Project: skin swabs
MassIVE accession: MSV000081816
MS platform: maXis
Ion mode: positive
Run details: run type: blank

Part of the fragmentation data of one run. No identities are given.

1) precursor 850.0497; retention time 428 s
(850.043 236)  (847.511 86)  (813.914 92)  (809.000 119)  (808.002 999)  (807.914 94)  (781.597 68)  (749.226 81)  (675.993 88)  (635.948 104)  (512.082 81)  (438.858 76)  (428.931 160)  (416.950 92)  (386.701 65)  (337.939 111)  (318.991 66)  (268.777 138)  (257.110 76)  (256.828 62)  (228.127 325)  (226.912 73)

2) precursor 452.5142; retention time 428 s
(452.519 999)  (449.810 31)  (418.722 75)  (312.147 18)  (285.333 52)  (261.842 93)  (252.796 80)  (236.124 85)  (223.101 144)

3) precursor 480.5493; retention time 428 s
(480.548 999)  (478.519 88)  (353.290 88)  (345.030 82)  (334.973 70)  (298.081 57)  (283.020 72)  (281.055 84)  (270.311 70)  (250.101 105)  (241.229 85)  (225.039 27)  (196.863 80)  (140.044 126)  (134.011 75)  (98.986 48)

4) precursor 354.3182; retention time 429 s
(354.319 999)  (337.222 63)  (334.265 55)  (333.308 91)  (332.305 349)  (331.304 960)  (313.291 314)  (295.224 79)  (294.200 100)  (249.228 69)  (228.118 62)  (207.859 58)  (206.821 55)  (141.109 171)  (140.085 75)  (136.117 69)  (129.072 98)  (113.067 76)  (99.062 139)  (89.039 90)  (80.950 77)  (75.025 163)

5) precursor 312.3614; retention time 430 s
(312.363 999)  (310.316 112)  (195.092 115)  (141.961 67)  (140.065 107)  (135.011 130)  (85.102 269)  (75.025 144)

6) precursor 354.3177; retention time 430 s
(354.318 999)  (349.284 47)  (337.313 51)  (333.327 40)  (332.305 179)  (331.304 406)  (314.309 42)  (313.290 227)  (310.311 45)  (310.260 37)  (296.015 43)  (295.284 36)  (284.129 56)  (253.030 47)  (244.219 47)  (228.148 49)  (228.124 89)  (139.133 37)  (138.073 51)  (127.153 64)  (117.072 78)  (99.064 38)

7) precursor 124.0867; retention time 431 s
(124.089 999)  (115.963 53)

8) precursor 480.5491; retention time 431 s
(480.549 999)  (457.021 112)  (445.126 100)  (401.739 79)  (401.210 95)  (386.965 42)  (362.701 78)  (298.362 32)  (270.320 110)  (239.026 101)  (228.265 103)  (224.064 112)  (216.108 118)  (215.115 108)

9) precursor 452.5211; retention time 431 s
(452.516 999)  (421.803 70)  (413.817 73)  (413.280 72)  (353.768 88)  (298.351 57)  (297.777 24)  (256.923 55)  (239.988 67)  (208.819 130)  (153.040 102)  (115.959 65)

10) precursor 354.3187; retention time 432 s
(354.317 999)  (349.310 69)  (338.337 89)  (336.305 59)  (332.310 283)  (331.304 614)  (317.277 50)  (314.299 64)  (313.292 81)  (303.270 55)  (295.269 62)  (283.240 50)  (243.923 49)  (228.121 170)  (226.104 94)  (184.150 57)  (147.081 86)  (125.136 73)  (121.064 80)  (113.077 112)  (99.061 60)  (97.100 53)

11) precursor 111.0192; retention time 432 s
(111.019 999)  (100.007 916)  (99.012 684)  (87.004 814)

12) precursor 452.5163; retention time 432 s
(452.520 999)  (449.837 48)  (444.780 112)  (416.993 46)  (409.883 126)  (396.675 175)  (389.011 92)  (386.850 114)  (350.748 130)  (325.270 98)  (285.323 118)  (275.852 88)  (270.312 148)  (265.076 124)  (262.092 183)  (256.821 74)  (255.230 201)  (228.117 148)  (118.085 100)

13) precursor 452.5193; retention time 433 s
(452.520 999)  (394.739 169)  (386.309 34)  (329.878 155)  (299.350 62)  (298.343 75)  (262.069 149)  (253.245 137)  (229.124 92)  (228.121 118)  (227.069 135)  (193.165 20)  (127.147 113)

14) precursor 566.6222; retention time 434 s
(566.618 999)  (564.594 147)  (563.590 40)  (535.074 11)  (470.859 45)  (465.359 83)  (383.074 66)  (373.851 57)  (370.855 37)  (299.027 62)  (290.036 40)  (288.865 51)  (277.028 37)  (227.098 102)

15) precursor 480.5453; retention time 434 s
(480.548 999)  (453.695 79)  (432.926 81)  (324.772 77)  (304.052 105)  (297.090 153)  (286.016 130)  (285.018 77)  (252.128 70)  (230.030 108)  (149.048 103)

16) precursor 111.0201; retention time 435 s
(91.099 179)  (90.010 999)

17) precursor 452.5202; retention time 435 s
(452.517 999)  (435.234 85)  (428.266 49)  (399.761 88)  (353.762 92)  (337.873 27)  (332.140 85)  (298.342 173)  (268.997 66)  (215.876 126)  (214.265 92)

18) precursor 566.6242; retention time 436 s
(566.621 999)  (564.633 72)  (564.598 120)  (528.342 38)  (491.172 57)  (485.861 65)  (467.152 38)  (390.025 49)  (379.337 79)  (322.019 43)  (299.354 48)  (298.344 13)  (285.004 57)  (269.226 79)  (269.131 61)  (140.056 78)  (129.056 79)

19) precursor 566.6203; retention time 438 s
(566.626 999)  (564.616 222)  (563.498 45)  (541.919 32)  (513.919 43)  (504.710 53)  (481.704 73)  (401.958 37)  (379.879 41)  (312.339 46)  (298.323 45)  (296.321 38)  (269.286 93)  (261.907 85)  (215.141 81)  (214.065 96)

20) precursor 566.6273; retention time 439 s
(566.623 999)  (564.741 11)  (564.681 80)  (564.611 108)  (562.122 63)  (528.267 53)  (495.606 38)  (479.395 42)  (436.925 43)  (397.854 54)  (346.770 36)  (324.000 35)  (316.341 30)  (312.331 85)  (295.321 58)  (283.925 51)  (192.985 63)  (177.094 37)

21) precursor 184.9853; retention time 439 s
(178.995 341)  (167.115 54)  (163.118 185)  (161.966 292)  (149.133 307)  (145.962 521)  (143.960 639)  (141.994 414)  (140.997 351)  (117.979 999)  (113.095 375)

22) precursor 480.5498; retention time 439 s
(479.024 445)  (478.534 999)  (441.455 236)  (404.197 513)  (364.258 479)  (294.260 520)  (212.038 493)  (205.144 385)  (187.098 526)  (166.097 540)  (165.075 573)

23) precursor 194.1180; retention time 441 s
(194.117 999)  (119.084 170)

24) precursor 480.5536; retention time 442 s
(480.553 999)  (462.718 86)  (451.006 72)  (443.994 150)  (443.947 85)  (420.232 85)  (413.146 149)  (396.812 43)  (355.761 44)  (351.273 75)  (325.092 95)  (324.020 43)  (299.770 23)  (299.061 130)  (296.325 66)  (285.282 79)  (283.166 99)  (223.061 62)  (201.195 72)  (181.021 145)  (133.085 126)

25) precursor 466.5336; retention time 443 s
(466.534 999)  (464.520 21)  (463.809 15)  (432.268 8)  (422.044 18)  (383.153 19)  (370.917 8)  (335.933 16)  (327.783 20)  (300.904 13)  (298.348 61)  (296.334 17)  (280.008 18)  (274.939 19)  (271.319 10)  (230.997 24)  (228.123 20)  (214.248 41)  (175.135 19)  (122.935 17)

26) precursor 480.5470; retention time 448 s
(480.549 999)  (478.527 100)  (477.410 82)  (435.366 89)  (425.278 61)  (371.099 77)  (351.034 89)  (321.225 86)  (300.075 27)  (282.317 124)  (176.962 26)  (133.074 95)

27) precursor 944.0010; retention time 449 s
(943.993 999)  (931.515 46)  (896.812 91)  (892.816 98)  (886.940 82)  (822.692 159)  (789.195 250)  (775.945 100)  (706.489 102)  (705.372 82)  (697.926 137)  (627.509 100)  (616.498 117)  (589.834 148)  (315.187 115)  (256.816 96)  (228.126 241)  (142.934 124)

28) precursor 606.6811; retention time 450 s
(606.689 999)  (603.431 84)  (557.501 50)  (536.003 58)  (499.351 72)  (401.913 68)  (388.227 68)  (368.231 56)  (354.418 87)  (310.312 164)  (298.347 139)  (253.220 50)  (228.120 88)  (80.947 114)

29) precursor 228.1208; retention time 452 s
(228.118 999)  (189.057 180)  (174.908 132)  (161.128 89)

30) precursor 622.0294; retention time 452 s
(622.026 999)  (620.476 46)  (558.058 45)  (556.950 39)  (553.891 41)  (540.006 133)  (536.721 37)  (532.592 81)  (500.915 41)  (476.736 51)  (455.993 42)  (407.962 35)  (351.952 30)  (336.959 40)  (332.927 54)  (328.033 52)  (294.932 44)  (272.936 51)  (258.892 44)  (226.980 42)  (215.996 37)  (207.967 72)

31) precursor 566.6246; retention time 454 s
(566.622 999)  (564.662 76)  (564.603 45)  (564.401 32)  (562.600 13)  (526.392 11)  (521.158 11)  (492.235 14)  (420.289 15)  (416.717 13)  (314.341 45)  (300.022 24)  (299.337 20)  (298.337 40)  (296.328 29)  (281.989 13)  (267.888 12)  (235.073 13)  (205.106 12)  (175.129 33)  (173.163 16)  (91.114 24)

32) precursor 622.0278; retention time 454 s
(622.032 999)  (520.562 60)  (457.977 53)  (446.761 62)  (415.966 92)  (413.961 61)  (411.978 50)  (393.315 53)  (391.035 49)  (371.957 48)  (333.954 68)  (327.335 57)  (290.934 61)  (269.940 60)  (262.035 63)  (254.930 48)  (248.918 126)  (246.930 59)  (238.908 55)  (228.913 59)  (214.992 61)  (177.114 104)

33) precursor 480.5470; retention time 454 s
(480.549 999)  (363.966 46)  (298.347 155)  (292.783 51)  (270.306 70)  (269.062 57)  (204.902 53)  (203.068 77)  (184.987 90)  (173.123 43)

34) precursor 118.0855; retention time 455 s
(118.085 999)  (117.963 76)  (117.103 116)  (116.964 82)

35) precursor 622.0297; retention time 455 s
(622.029 999)  (600.986 61)  (541.003 47)  (539.996 51)  (528.053 58)  (475.990 95)  (437.959 62)  (413.976 60)  (411.981 55)  (366.681 76)  (350.034 49)  (331.961 65)  (300.921 89)  (290.930 78)  (289.941 96)  (279.089 56)  (270.894 51)  (232.836 47)  (228.125 54)  (208.093 81)  (205.099 78)  (193.062 65)

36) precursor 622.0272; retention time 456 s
(622.028 999)  (619.511 84)  (607.559 50)  (587.705 42)  (565.935 72)  (557.201 52)  (542.015 89)  (487.888 61)  (393.973 343)  (375.801 49)  (351.953 50)  (342.013 69)  (321.016 65)  (300.295 46)  (292.264 102)  (290.929 73)  (289.940 54)  (228.112 89)  (216.163 71)  (212.927 84)  (186.966 84)  (184.885 80)

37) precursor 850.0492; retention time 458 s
(850.058 286)  (809.000 180)  (807.996 999)  (723.868 79)  (687.163 101)  (676.039 91)  (675.991 362)  (657.156 109)  (619.555 83)  (606.390 128)  (563.968 97)  (486.690 74)  (426.333 74)  (320.920 183)  (291.939 92)  (245.939 91)  (234.171 80)  (228.118 153)  (225.936 161)  (176.137 100)  (173.156 229)  (115.110 147)

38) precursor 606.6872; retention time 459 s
(606.691 999)  (604.836 20)  (604.662 26)  (604.442 144)  (603.446 131)  (601.722 23)  (599.440 63)  (563.885 44)  (559.871 55)  (543.786 49)  (520.120 53)  (489.766 53)  (473.754 55)  (455.871 38)  (354.415 77)  (309.011 57)  (305.039 43)  (253.211 49)  (163.137 20)

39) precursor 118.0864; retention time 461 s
(118.088 999)  (108.963 136)  (102.055 153)  (98.013 113)

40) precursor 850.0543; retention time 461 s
(850.055 724)  (809.000 316)  (808.002 999)  (795.953 200)  (793.133 145)  (675.968 162)  (667.317 266)  (603.574 139)  (602.063 188)  (595.639 156)  (544.964 162)  (417.111 200)  (415.041 165)  (411.959 292)  (405.046 145)  (339.940 153)  (293.908 211)  (267.881 243)  (248.918 313)  (228.120 316)  (227.927 203)  (173.153 197)

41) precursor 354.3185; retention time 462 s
(354.318 999)  (341.055 21)  (336.307 19)  (332.305 146)  (331.397 25)  (331.302 533)  (314.290 56)  (313.292 170)  (303.277 20)  (295.280 16)  (239.885 16)  (228.124 56)  (206.140 24)  (181.198 19)  (171.163 30)  (148.092 22)  (147.086 24)  (131.090 22)  (129.074 28)  (103.056 27)  (101.044 18)  (99.061 23)

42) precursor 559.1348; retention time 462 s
(559.131 999)  (557.424 20)  (521.434 54)  (480.289 37)  (477.043 35)  (442.669 35)  (392.025 60)  (390.261 17)  (374.323 18)  (373.109 56)  (373.091 59)  (363.176 35)  (351.738 58)  (320.161 51)  (283.059 31)  (276.156 57)  (267.995 52)  (251.198 42)  (226.039 54)  (225.056 24)  (188.972 10)  (119.084 57)

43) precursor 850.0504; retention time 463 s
(814.501 110)  (810.005 183)  (809.017 220)  (808.009 999)  (754.698 131)  (693.986 149)  (676.991 146)  (675.978 293)  (656.004 173)  (636.555 89)  (635.972 167)  (563.964 112)  (560.143 154)  (544.976 228)  (543.955 105)  (535.929 175)  (480.311 335)  (386.868 175)  (382.841 186)  (309.275 175)  (245.937 162)  (244.923 115)

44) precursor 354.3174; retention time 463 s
(354.319 999)  (336.975 27)  (334.985 36)  (332.305 206)  (331.302 505)  (329.902 31)  (313.333 27)  (313.294 181)  (296.277 28)  (267.248 27)  (209.225 29)  (187.152 26)  (170.105 26)  (163.109 35)  (147.084 27)  (144.084 40)  (129.070 37)  (118.074 26)  (113.076 39)  (99.055 37)  (97.098 30)  (80.951 33)

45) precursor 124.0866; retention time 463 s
(124.137 40)  (124.087 999)  (124.041 49)  (123.093 206)

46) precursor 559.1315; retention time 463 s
(559.129 999)  (535.176 53)  (534.023 140)  (499.807 106)  (431.076 99)  (426.771 90)  (373.096 100)  (372.993 97)  (320.773 87)  (311.292 118)  (299.070 78)  (241.852 102)  (233.009 118)  (217.114 142)  (198.862 125)  (181.874 81)

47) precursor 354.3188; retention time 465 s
(354.318 892)  (352.359 39)  (336.308 38)  (333.294 53)  (332.306 254)  (331.304 999)  (314.286 47)  (313.295 203)  (296.289 50)  (295.286 47)  (245.208 39)  (233.196 42)  (228.117 77)  (154.108 53)  (131.099 48)  (129.074 37)  (115.055 45)  (113.077 71)  (97.016 45)  (89.035 40)  (85.048 41)  (77.002 50)

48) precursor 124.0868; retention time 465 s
(124.087 999)  (107.065 100)

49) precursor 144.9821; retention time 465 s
(144.985 650)  (132.139 40)  (131.961 999)  (129.971 261)  (121.966 629)  (103.971 233)

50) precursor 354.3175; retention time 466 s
(354.318 999)  (336.308 46)  (333.959 50)  (333.296 60)  (332.305 236)  (331.301 811)  (314.298 40)  (313.291 194)  (295.281 174)  (285.262 46)  (251.214 53)  (143.084 39)  (140.088 45)  (131.090 75)  (130.071 39)  (121.068 40)  (119.037 52)  (117.071 60)  (111.115 118)  (111.062 60)  (99.061 134)  (95.082 47)

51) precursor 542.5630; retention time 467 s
(542.563 999)  (540.549 129)  (540.228 51)  (539.603 48)  (523.411 89)  (500.393 97)  (423.160 72)  (384.704 58)  (359.289 135)  (356.083 70)  (353.944 49)  (308.762 70)  (288.139 82)  (239.147 75)  (230.114 94)  (185.891 68)

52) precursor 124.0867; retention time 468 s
(124.086 999)  (106.061 74)

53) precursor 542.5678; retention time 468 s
(542.565 999)  (540.394 50)  (450.893 54)  (351.048 92)  (343.034 77)  (331.317 120)  (311.840 109)  (299.343 85)  (298.958 93)  (290.277 117)  (282.298 60)  (196.971 95)

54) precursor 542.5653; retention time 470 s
(542.567 999)  (540.555 143)  (540.509 31)  (539.607 49)  (526.454 34)  (507.770 40)  (500.385 50)  (499.379 49)  (486.079 61)  (455.899 55)  (400.038 44)  (376.949 29)  (371.243 99)  (369.032 44)  (359.992 86)  (344.863 35)  (304.111 36)  (298.343 61)  (267.004 61)  (264.032 42)  (226.100 81)

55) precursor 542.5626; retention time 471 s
(542.562 999)  (540.616 54)  (540.547 89)  (539.602 43)  (507.738 38)  (482.472 45)  (479.100 52)  (380.993 36)  (330.963 92)  (313.192 59)  (304.266 66)  (244.096 44)

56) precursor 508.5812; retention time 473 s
(508.585 999)  (506.044 109)  (505.333 184)  (505.285 92)  (493.394 107)  (474.092 134)  (463.777 147)  (463.182 206)  (460.163 89)  (436.912 99)  (398.843 137)  (385.241 137)  (353.003 127)  (320.012 104)  (298.336 89)  (283.323 166)  (242.848 216)  (228.123 216)  (228.103 206)  (200.883 149)  (138.906 179)  (85.102 211)

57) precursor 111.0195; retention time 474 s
(111.018 999)  (98.005 413)  (92.901 149)  (90.011 500)

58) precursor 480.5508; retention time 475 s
(480.552 999)  (463.711 179)  (439.857 61)  (437.048 218)  (420.097 145)  (373.005 137)  (328.903 148)  (313.216 176)  (268.301 181)  (228.268 248)  (228.124 187)  (221.114 271)  (206.891 181)  (203.082 184)  (196.868 265)  (179.884 184)  (137.899 187)  (98.980 220)

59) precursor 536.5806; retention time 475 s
(536.574 999)  (534.594 121)  (502.236 101)  (489.841 176)  (395.102 218)  (384.695 70)  (371.101 165)  (347.213 130)  (282.274 95)  (281.293 425)  (270.309 152)  (268.813 143)  (228.124 139)  (172.862 99)  (118.081 57)

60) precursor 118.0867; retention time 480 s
(118.085 999)  (87.507 25)
